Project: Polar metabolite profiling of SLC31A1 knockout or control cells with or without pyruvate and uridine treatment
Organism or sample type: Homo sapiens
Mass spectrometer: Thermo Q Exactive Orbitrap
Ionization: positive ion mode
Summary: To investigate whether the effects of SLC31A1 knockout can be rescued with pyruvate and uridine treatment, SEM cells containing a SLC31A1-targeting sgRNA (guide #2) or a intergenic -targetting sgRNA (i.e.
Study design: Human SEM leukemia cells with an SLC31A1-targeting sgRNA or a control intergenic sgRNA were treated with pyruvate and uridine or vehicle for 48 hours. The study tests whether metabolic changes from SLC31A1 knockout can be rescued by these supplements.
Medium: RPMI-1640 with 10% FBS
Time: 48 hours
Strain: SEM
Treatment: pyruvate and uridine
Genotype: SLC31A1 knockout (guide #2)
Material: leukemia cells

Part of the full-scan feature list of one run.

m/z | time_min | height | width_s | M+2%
171.076 | 9.01 | 9.5e6 | 15 | -
148.080 | 9.01 | 7.6e6 | 15 | -
664.113 | 9.01 | 6.8e6 | 12 | 6
101.071 | 9.01 | 1.8e6 | 10 | -
342.101 | 9.01 | 7.2e5 | 16 | -
133.061 | 9.03 | 2.7e7 | 4 | 1
123.055 | 9.03 | 4.5e5 | 36 | -
133.061 | 9.08 | 4.3e7 | 7 | 1
393.101 | 9.08 | 3.7e6 | 19 | 3
263.087 | 9.08 | 2.5e6 | 13 | -
493.109 | 9.08 | 6.6e5 | 12 | -
525.156 | 9.08 | 5.0e5 | 10 | -
87.055 | 9.11 | 2.7e6 | 10 | -
116.034 | 9.11 | 1.4e6 | 10 | -
188.055 | 9.11 | 5.9e5 | 15 | -
249.108 | 9.13 | 4.8e6 | 47 | -
90.055 | 9.13 | 3.0e6 | 12 | -
347.071 | 9.13 | 2.7e6 | 22 | -
191.066 | 9.13 | 1.6e6 | 15 | -
257.077 | 9.13 | 1.4e6 | 36 | -
415.083 | 9.16 | 5.3e5 | 19 | -
364.123 | 9.18 | 4.6e5 | 31 | -
294.081 | 9.21 | 2.5e6 | 10 | -
224.076 | 9.21 | 6.9e5 | 13 | -
126.022 | 9.23 | 2.1e6 | 10 | -
86.060 | 9.23 | 9.9e5 | 7 | -
104.070 | 9.26 | 6.6e6 | 13 | -
84.044 | 9.26 | 4.3e6 | 10 | -
302.097 | 9.26 | 1.2e6 | 18 | -
87.044 | 9.26 | 1.0e6 | 12 | -
162.076 | 9.28 | 2.4e6 | 18 | -
74.096 | 9.28 | 1.4e6 | 28 | -
180.087 | 9.28 | 8.5e5 | 19 | -
361.182 | 9.28 | 5.7e5 | 13 | -
118.086 | 9.33 | 1.0e6 | 22 | -
252.107 | 9.33 | 5.4e5 | 13 | -
130.046 | 9.33 | 4.9e5 | 13 | -
558.163 | 9.33 | 4.9e5 | 12 | -
106.050 | 9.36 | 2.6e6 | 15 | -
76.039 | 9.36 | 6.5e5 | 15 | -
355.067 | 9.36 | 6.4e5 | 13 | -
148.060 | 9.38 | 1.4e8 | 12 | 1
149.064 | 9.38 | 8.9e6 | 12 | 1
84.044 | 9.38 | 8.8e6 | 10 | -
102.055 | 9.38 | 6.4e6 | 13 | -
154.074 | 9.38 | 3.7e6 | 12 | -
136.064 | 9.38 | 9.4e5 | 12 | -
131.034 | 9.38 | 6.0e5 | 15 | -
203.103 | 9.38 | 5.5e5 | 6 | -
540.156 | 9.38 | 4.5e5 | 12 | -
584.143 | 9.41 | 1.8e6 | 10 | 6
139.123 | 9.41 | 7.8e5 | 257 | -
131.053 | 9.43 | 4.4e6 | 7 | -
216.063 | 9.43 | 1.6e6 | 12 | -
419.080 | 9.45 | 1.8e6 | 16 | -
125.000 | 9.50 | 3.7e6 | 6 | -
339.106 | 9.50 | 1.6e6 | 10 | -
156.042 | 9.50 | 9.3e5 | 15 | -
454.118 | 9.50 | 7.0e5 | 18 | -
367.137 | 9.53 | 2.3e7 | 9 | 2
206.055 | 9.53 | 2.0e6 | 15 | -
437.091 | 9.53 | 7.0e5 | 33 | -
86.096 | 9.53 | 6.9e5 | 15 | -
166.026 | 9.53 | 4.4e5 | 21 | -
184.073 | 9.55 | 5.2e8 | 15 | 1
262.050 | 9.55 | 5.8e6 | 21 | 4
185.070 | 9.55 | 1.6e6 | 9 | -
242.126 | 9.55 | 5.0e5 | 10 | -
125.000 | 9.58 | 3.4e6 | 9 | -
74.096 | 9.58 | 1.4e6 | 13 | -
134.045 | 9.58 | 1.1e6 | 12 | -
98.984 | 9.58 | 9.6e5 | 13 | -
398.080 | 9.58 | 7.4e5 | 10 | -
139.055 | 9.58 | 6.1e5 | 12 | -
505.069 | 9.60 | 3.7e7 | 13 | 8
688.128 | 9.60 | 4.1e6 | 13 | 11
508.071 | 9.60 | 3.7e6 | 13 | 9
399.142 | 9.60 | 3.3e6 | 18 | 6
159.076 | 9.60 | 9.2e5 | 16 | -
459.070 | 9.60 | 7.6e5 | 44 | -
329.060 | 9.60 | 6.9e5 | 15 | -
184.087 | 9.60 | 6.6e5 | 16 | -
691.132 | 9.60 | 6.2e5 | 10 | -
176.103 | 9.63 | 1.0e6 | 16 | -
477.079 | 9.65 | 3.5e6 | 21 | -
184.009 | 9.65 | 9.2e5 | 15 | -
527.051 | 9.65 | 6.4e5 | 16 | -
131.118 | 9.68 | 1.7e6 | 15 | -
321.091 | 9.70 | 1.4e6 | 19 | -
184.142 | 9.70 | 8.8e5 | 19 | -
173.021 | 9.73 | 6.4e5 | 9 | -
131.118 | 9.75 | 1.6e6 | 18 | -
102.055 | 9.75 | 1.5e6 | 28 | -
320.060 | 9.75 | 8.9e5 | 21 | -
250.092 | 9.78 | 4.1e6 | 13 | -
184.066 | 9.78 | 1.4e6 | 13 | -
136.061 | 9.78 | 8.3e5 | 6 | -
611.097 | 9.78 | 6.6e5 | 15 | -
450.017 | 9.82 | 6.9e5 | 30 | -
294.081 | 9.82 | 4.7e5 | 77 | -
428.034 | 9.85 | 2.7e7 | 16 | 3
855.057 | 9.85 | 1.0e6 | 12 | -
491.032 | 9.85 | 6.0e5 | 15 | -
230.065 | 9.87 | 7.0e6 | 16 | -
136.061 | 9.87 | 1.9e6 | 31 | -
325.042 | 9.87 | 1.6e6 | 13 | -
320.107 | 9.87 | 1.2e6 | 13 | 5
104.107 | 9.87 | 1.2e6 | 19 | -
166.071 | 9.90 | 5.7e7 | 18 | 1
245.113 | 9.90 | 5.4e5 | 16 | -
608.088 | 9.92 | 5.5e6 | 13 | 5
204.086 | 9.92 | 1.7e6 | 15 | -
120.065 | 9.92 | 9.9e5 | 36 | -
138.055 | 9.92 | 9.8e5 | 13 | -
210.061 | 9.92 | 8.7e5 | 28 | -
625.110 | 9.92 | 8.2e5 | 13 | -
293.097 | 10.00 | 4.1e6 | 16 | 2
360.112 | 10.00 | 1.1e6 | 26 | -
165.087 | 10.00 | 6.4e5 | 7 | -
278.086 | 10.00 | 6.3e5 | 77 | -
275.087 | 10.05 | 2.8e6 | 16 | -
291.082 | 10.07 | 5.7e5 | 14 | -
104.107 | 10.10 | 1.1e6 | 35 | -
231.097 | 10.10 | 7.0e5 | 17 | -
248.076 | 10.12 | 8.0e5 | 14 | -
365.067 | 10.15 | 7.2e5 | 21 | -
277.139 | 10.17 | 9.2e5 | 9 | -
324.058 | 10.35 | 1.1e6 | 12 | -
347.071 | 10.43 | 1.0e6 | 32 | -
266.087 | 10.43 | 4.6e5 | 60 | -
74.096 | 10.45 | 1.4e6 | 286 | -
223.075 | 10.50 | 5.0e5 | 12 | -
342.102 | 10.55 | 9.9e5 | 18 | 4
340.086 | 10.58 | 1.4e6 | 18 | 3
393.101 | 10.58 | 9.4e5 | 21 | -
249.060 | 10.60 | 4.8e5 | 14 | -
231.011 | 10.63 | 6.0e5 | 15 | -
226.056 | 10.65 | 7.5e5 | 18 | -
365.081 | 10.73 | 3.3e6 | 24 | 3
210.061 | 10.73 | 2.8e6 | 14 | 1
584.087 | 10.76 | 2.0e6 | 14 | 5
382.077 | 10.78 | 8.1e5 | 24 | -
405.008 | 10.83 | 6.9e6 | 15 | 3
426.989 | 10.83 | 8.2e5 | 18 | -
422.035 | 10.86 | 6.4e6 | 15 | 3
249.108 | 10.88 | 4.8e5 | 6 | -
291.129 | 10.91 | 1.0e6 | 14 | -
364.064 | 10.93 | 1.7e6 | 14 | -
470.112 | 11.01 | 6.0e5 | 18 | -
362.118 | 11.03 | 7.6e5 | 14 | -
305.097 | 11.09 | 1.5e6 | 11 | -
360.113 | 11.09 | 1.4e6 | 15 | -
365.068 | 11.09 | 7.6e5 | 17 | -
307.065 | 11.09 | 7.0e5 | 14 | -
277.102 | 11.14 | 5.8e5 | 11 | -
404.024 | 11.21 | 3.6e6 | 15 | 2
364.097 | 11.37 | 1.2e6 | 14 | -
164.067 | 11.44 | 1.0e6 | 18 | 15
123.040 | 11.44 | 6.4e5 | 17 | 19
195.025 | 11.44 | 5.8e5 | 12 | -
307.076 | 11.47 | 6.6e5 | 14 | -
366.065 | 11.49 | 7.6e5 | 15 | -
322.076 | 11.54 | 9.6e5 | 14 | -
184.108 | 11.54 | 6.8e5 | 100 | -
180.087 | 11.57 | 5.2e5 | 67 | -
201.039 | 11.72 | 7.4e5 | 15 | -
364.097 | 11.77 | 9.3e5 | 14 | -
444.030 | 11.80 | 3.1e6 | 17 | 3
307.076 | 11.83 | 4.8e5 | 14 | -
361.039 | 11.95 | 8.6e5 | 20 | -
378.065 | 11.95 | 4.9e5 | 18 | -
184.073 | 12.00 | 3.4e6 | 17 | -
130.050 | 12.00 | 1.7e6 | 6 | -
148.060 | 12.00 | 1.6e6 | 6 | -
249.108 | 12.00 | 7.3e5 | 6 | -
147.076 | 12.00 | 6.2e5 | 6 | -
165.087 | 12.00 | 6.1e5 | 6 | -
231.097 | 12.00 | 5.0e5 | 6 | -
400.087 | 12.11 | 7.7e5 | 14 | -
480.097 | 12.16 | 5.2e5 | 15 | -
306.092 | 12.18 | 7.2e5 | 11 | -
402.086 | 12.21 | 5.0e5 | 15 | -
133.097 | 12.49 | 7.7e5 | 20 | 2
366.065 | 12.67 | 7.9e5 | 17 | 3
101.071 | 13.03 | 9.0e5 | 35 | -
171.149 | 13.31 | 8.2e5 | 82 | -
322.076 | 13.34 | 7.4e6 | 11 | 2
367.133 | 13.34 | 1.3e6 | 11 | 3
665.125 | 13.34 | 7.2e5 | 9 | 8
304.065 | 13.34 | 6.7e5 | 11 | -
344.057 | 13.36 | 5.0e6 | 12 | 2
101.071 | 13.36 | 9.2e5 | 11 | -
360.032 | 13.36 | 7.2e5 | 12 | -
101.071 | 13.49 | 7.8e5 | 33 | -
147.113 | 13.49 | 5.2e5 | 8 | -
137.103 | 13.52 | 7.2e5 | 8 | -
130.086 | 13.57 | 8.4e5 | 22 | -
155.127 | 13.60 | 1.8e6 | 19 | -
137.103 | 13.62 | 8.5e5 | 15 | -
175.119 | 13.75 | 6.7e5 | 5 | -
175.119 | 14.06 | 5.1e7 | 23 | -
171.149 | 14.06 | 8.8e5 | 22 | -
176.116 | 14.06 | 6.9e5 | 26 | -
158.092 | 14.06 | 5.8e5 | 23 | -
130.097 | 14.06 | 4.6e5 | 23 | -
101.071 | 14.09 | 5.8e5 | 17 | -
197.101 | 14.11 | 5.7e5 | 23 | -
185.127 | 14.14 | 1.1e7 | 25 | -
184.124 | 14.16 | 4.9e5 | 26 | -
171.149 | 14.21 | 8.2e5 | 12 | -
171.149 | 14.68 | 8.4e5 | 73 | -
74.096 | 14.94 | 1.0e6 | 124 | -
176.103 | 16.41 | 6.6e5 | 36 | -
164.067 | 16.46 | 4.6e5 | 152 | -
128.953 | 16.80 | 5.0e5 | 48 | -
74.096 | 17.03 | 6.7e5 | 45 | -
146.165 | 17.09 | 6.2e5 | 112 | -
128.953 | 17.19 | 8.4e5 | 23 | -
165.087 | 17.34 | 3.5e6 | 25 | -
128.953 | 17.42 | 1.4e6 | 14 | -
146.165 | 17.53 | 9.1e5 | 19 | -
171.149 | 17.65 | 9.0e5 | 241 | -
130.958 | 17.68 | 9.5e5 | 6 | -
128.913 | 17.75 | 7.8e5 | 7 | -
129.957 | 17.83 | 3.6e6 | 12 | -
74.096 | 17.83 | 7.8e5 | 19 | -
128.945 | 17.83 | 5.2e5 | 26 | -
128.947 | 17.85 | 1.2e6 | 22 | -
749.793 | 17.85 | 7.2e5 | 19 | -
718.796 | 17.85 | 5.9e5 | 22 | -
208.938 | 17.87 | 8.3e6 | 31 | -
526.883 | 17.87 | 5.2e6 | 26 | -
760.785 | 17.87 | 1.7e6 | 22 | -
82.026 | 17.87 | 5.8e5 | 29 | -
106.971 | 17.87 | 4.6e5 | 26 | -
128.953 | 17.90 | 3.3e8 | 31 | -
234.917 | 17.90 | 1.1e8 | 29 | 1
274.910 | 17.90 | 9.4e7 | 26 | -
340.880 | 17.90 | 5.4e7 | 26 | 2
168.946 | 17.90 | 3.9e7 | 31 | -
380.873 | 17.90 | 3.3e7 | 25 | -
446.845 | 17.90 | 2.2e7 | 25 | 3
486.838 | 17.90 | 1.1e7 | 25 | 3
552.811 | 17.90 | 1.0e7 | 22 | 3
508.845 | 17.90 | 5.0e6 | 23 | -
530.828 | 17.90 | 4.4e6 | 22 | -
592.827 | 17.90 | 4.2e6 | 25 | 6
636.788 | 17.90 | 4.0e6 | 22 | -
614.805 | 17.90 | 4.0e6 | 22 | 5
314.902 | 17.90 | 4.0e6 | 25 | -
252.928 | 17.90 | 3.9e6 | 31 | -
592.801 | 17.90 | 3.3e6 | 23 | -
720.770 | 17.90 | 2.2e6 | 20 | -
694.841 | 17.90 | 1.8e6 | 26 | 9
358.891 | 17.90 | 1.6e6 | 25 | -
764.730 | 17.90 | 1.4e6 | 22 | -
780.796 | 17.90 | 9.6e5 | 19 | -
742.752 | 17.90 | 8.7e5 | 22 | -
950.731 | 17.90 | 8.3e5 | 19 | -
105.042 | 17.90 | 6.8e5 | 28 | -
169.980 | 17.90 | 6.8e5 | 28 | -
917.763 | 17.90 | 5.7e5 | 18 | -
954.677 | 17.90 | 5.7e5 | 25 | -
886.758 | 17.90 | 5.3e5 | 13 | -
612.832 | 17.90 | 4.9e5 | 22 | -
771.776 | 17.90 | 4.9e5 | 18 | -
687.795 | 17.90 | 4.7e5 | 22 | -
802.777 | 17.90 | 4.5e5 | 19 | -
424.863 | 17.92 | 1.0e7 | 25 | -
486.864 | 17.92 | 6.6e6 | 26 | -
570.844 | 17.92 | 5.4e6 | 25 | -
654.826 | 17.92 | 4.9e6 | 23 | 6
632.843 | 17.92 | 4.2e6 | 26 | 6
548.866 | 17.92 | 4.1e6 | 26 | -
658.771 | 17.92 | 3.5e6 | 22 | 4
822.789 | 17.92 | 2.6e6 | 23 | -
906.771 | 17.92 | 2.4e6 | 22 | -
420.866 | 17.92 | 1.8e6 | 25 | -
782.768 | 17.92 | 1.8e6 | 22 | -
990.753 | 17.92 | 1.4e6 | 22 | -
928.754 | 17.92 | 1.3e6 | 22 | -
844.766 | 17.92 | 1.1e6 | 20 | -
698.760 | 17.92 | 1.1e6 | 20 | -
778.822 | 17.92 | 1.0e6 | 25 | -
685.822 | 17.92 | 9.7e5 | 20 | -
727.815 | 17.92 | 8.7e5 | 23 | -
948.757 | 17.92 | 7.1e5 | 20 | -
643.834 | 17.92 | 6.8e5 | 15 | -
665.817 | 17.92 | 6.7e5 | 20 | -
605.790 | 17.92 | 6.2e5 | 12 | -
707.805 | 17.92 | 6.2e5 | 18 | -
104.008 | 17.92 | 5.9e5 | 26 | -
842.794 | 17.92 | 5.8e5 | 13 | -
932.700 | 17.92 | 5.6e5 | 20 | -
791.787 | 17.92 | 4.8e5 | 22 | -
674.830 | 17.92 | 4.8e5 | 22 | -
946.785 | 17.92 | 4.7e5 | 20 | -
170.950 | 17.92 | 4.6e5 | 26 | -
318.899 | 17.95 | 1.5e7 | 26 | 2
296.917 | 17.95 | 8.3e6 | 28 | 3
676.804 | 17.95 | 3.7e6 | 25 | -
716.824 | 17.95 | 3.5e6 | 23 | -
800.806 | 17.95 | 2.8e6 | 23 | 5
738.807 | 17.95 | 2.6e6 | 23 | 5
884.787 | 17.95 | 2.2e6 | 23 | -
610.860 | 17.95 | 1.5e6 | 26 | -
826.734 | 17.95 | 9.3e5 | 23 | -
853.786 | 17.95 | 9.1e5 | 20 | -
811.797 | 17.95 | 8.4e5 | 23 | -
769.803 | 17.95 | 7.6e5 | 22 | -
937.773 | 17.95 | 7.5e5 | 13 | -
234.908 | 17.95 | 6.8e5 | 28 | -
274.898 | 17.95 | 5.8e5 | 25 | -
875.768 | 17.95 | 5.8e5 | 22 | -
926.781 | 17.95 | 5.5e5 | 16 | -
979.760 | 17.95 | 4.8e5 | 23 | -
527.886 | 17.95 | 4.7e5 | 20 | -
442.899 | 17.95 | 4.7e5 | 28 | -
402.880 | 17.97 | 1.0e7 | 26 | 3
464.881 | 17.97 | 5.6e6 | 26 | -
698.787 | 17.97 | 3.3e6 | 23 | -
128.958 | 17.97 | 2.5e6 | 32 | -
968.769 | 17.97 | 1.8e6 | 23 | -
804.752 | 17.97 | 1.5e6 | 22 | -
276.914 | 17.97 | 1.4e6 | 28 | -
381.876 | 17.97 | 1.4e6 | 22 | -
128.915 | 17.97 | 1.3e6 | 23 | -
358.917 | 17.97 | 1.2e6 | 26 | -
696.814 | 17.97 | 8.5e5 | 18 | -
234.905 | 17.97 | 7.8e5 | 28 | -
316.919 | 17.97 | 7.3e5 | 22 | -
864.777 | 17.97 | 7.2e5 | 25 | -
895.778 | 17.97 | 7.1e5 | 22 | -
128.961 | 17.97 | 6.5e5 | 23 | -
866.751 | 17.97 | 5.4e5 | 18 | -
833.780 | 17.97 | 5.3e5 | 25 | -
758.812 | 17.97 | 5.3e5 | 16 | -
169.949 | 17.97 | 5.1e5 | 29 | -
623.824 | 17.97 | 5.0e5 | 12 | -
380.898 | 18.00 | 4.0e6 | 28 | -
128.957 | 18.00 | 2.3e6 | 25 | -
354.894 | 18.00 | 1.4e6 | 26 | -
382.877 | 18.00 | 7.1e5 | 25 | -
234.927 | 18.00 | 5.8e5 | 25 | -
356.912 | 18.00 | 4.6e5 | 20 | -
209.972 | 18.00 | 4.6e5 | 28 | -
212.936 | 18.02 | 2.8e6 | 29 | -
130.958 | 18.02 | 2.2e6 | 31 | -
128.949 | 18.05 | 2.0e6 | 13 | -
146.165 | 18.09 | 1.0e6 | 75 | -
128.915 | 18.17 | 6.6e5 | 9 | -
74.096 | 18.22 | 5.4e5 | 111 | -
128.949 | 18.24 | 5.1e5 | 12 | -
462.819 | 18.27 | 1.3e6 | 13 | 8
502.812 | 18.27 | 6.6e5 | 12 | -
440.837 | 18.27 | 6.2e5 | 13 | -
568.781 | 18.27 | 6.0e5 | 12 | -
290.884 | 18.29 | 7.2e6 | 16 | 7
356.855 | 18.29 | 3.6e6 | 15 | 7
396.846 | 18.29 | 2.2e6 | 13 | 7
312.891 | 18.29 | 7.5e5 | 16 | -
418.855 | 18.29 | 7.4e5 | 15 | -
480.855 | 18.29 | 5.7e5 | 15 | -
502.838 | 18.29 | 5.3e5 | 10 | -
542.857 | 18.29 | 5.2e5 | 12 | -
250.891 | 18.32 | 1.0e7 | 18 | 7
334.873 | 18.32 | 1.3e6 | 15 | -
224.912 | 18.32 | 8.3e5 | 18 | -
268.902 | 18.32 | 5.9e5 | 18 | -
184.920 | 18.34 | 4.7e6 | 23 | 7
78.956 | 18.34 | 3.4e6 | 10 | -
478.793 | 18.34 | 5.7e5 | 17 | -
144.927 | 18.37 | 3.9e7 | 16 | 7
306.857 | 18.39 | 3.2e6 | 21 | 13
372.828 | 18.39 | 1.6e6 | 20 | -
412.821 | 18.39 | 9.8e5 | 20 | -
350.847 | 18.39 | 6.3e5 | 23 | -
266.865 | 18.42 | 5.1e6 | 23 | 15
176.875 | 18.44 | 4.0e6 | 8 | -
388.802 | 18.44 | 7.8e5 | 21 | -
160.901 | 18.47 | 2.2e7 | 21 | 14
78.956 | 18.47 | 3.6e6 | 24 | -
200.894 | 18.47 | 2.6e6 | 21 | -
94.929 | 18.47 | 2.1e6 | 11 | -
322.831 | 18.47 | 1.5e6 | 20 | 19
216.868 | 18.47 | 6.1e5 | 18 | -
428.794 | 18.47 | 5.1e5 | 21 | -
282.839 | 18.49 | 2.2e6 | 20 | 21
178.873 | 18.49 | 8.9e5 | 18 | -
298.813 | 18.52 | 4.7e5 | 18 | -
94.930 | 18.54 | 2.0e6 | 11 | -
168.946 | 18.85 | 1.3e6 | 8 | -
146.165 | 19.06 | 1.2e6 | 47 | -
160.901 | 19.34 | 9.5e5 | 20 | -
128.954 | 19.50 | 2.0e6 | 8 | -
171.149 | 19.89 | 7.3e5 | 13 | -
212.095 | 19.94 | 5.0e5 | 105 | -
